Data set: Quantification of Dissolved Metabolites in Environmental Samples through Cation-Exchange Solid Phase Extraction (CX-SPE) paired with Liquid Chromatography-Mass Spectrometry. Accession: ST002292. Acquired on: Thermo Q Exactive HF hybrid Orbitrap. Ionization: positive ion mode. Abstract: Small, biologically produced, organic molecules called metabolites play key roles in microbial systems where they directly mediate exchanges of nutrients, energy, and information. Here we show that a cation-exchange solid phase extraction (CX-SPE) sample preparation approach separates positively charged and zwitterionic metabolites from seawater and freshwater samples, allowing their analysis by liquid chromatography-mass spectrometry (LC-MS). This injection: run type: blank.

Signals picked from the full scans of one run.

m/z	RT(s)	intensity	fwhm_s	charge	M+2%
197.981	532	1.8e4	8	-	-
172.153	533	3.0e4	132	-	-
532.721	533	2.3e4	28	-	-
143.154	533	2.0e4	9	-	-
371.229	533	1.9e4	15	-	-
285.181	533	1.5e4	11	-	-
524.217	534	4.3e4	128	-	-
317.171	534	3.2e4	166	-	-
157.170	534	2.9e4	104	-	-
186.222	534	2.3e4	50	-	-
108.081	534	2.1e4	28	-	-
126.086	534	1.8e4	18	-	-
126.055	534	1.8e4	7	-	-
272.144	535	1.2e5	184	-	-
167.154	535	3.6e4	91	-	-
175.098	535	2.2e4	15	-	-
162.113	535	1.8e4	14	-	-
138.969	535	1.5e4	16	-	-
100.040	536	2.6e4	15	-	-
95.050	536	2.4e4	57	-	-
141.066	536	2.0e4	12	-	-
379.673	536	1.9e4	12	-	-
140.071	536	1.9e4	10	-	-
230.150	536	1.8e4	25	-	-
137.071	536	1.7e4	26	-	-
257.153	537	7.6e4	25	-	-
236.082	537	5.9e4	190	-	-
406.204	537	3.5e4	309	-	-
219.105	537	3.2e4	13	-	-
224.100	537	2.7e4	111	-	-
112.040	537	2.3e4	16	-	-
137.108	537	2.1e4	24	-	-
423.047	537	2.1e4	7	-	-
67.030	537	2.0e4	20	-	-
496.221	537	1.9e4	21	-	-
315.218	537	1.8e4	12	-	-
212.164	537	1.6e4	9	-	-
213.975	538	3.2e4	8	-	-
722.510	538	2.6e4	55	-	-
211.960	538	2.5e4	5	-	-
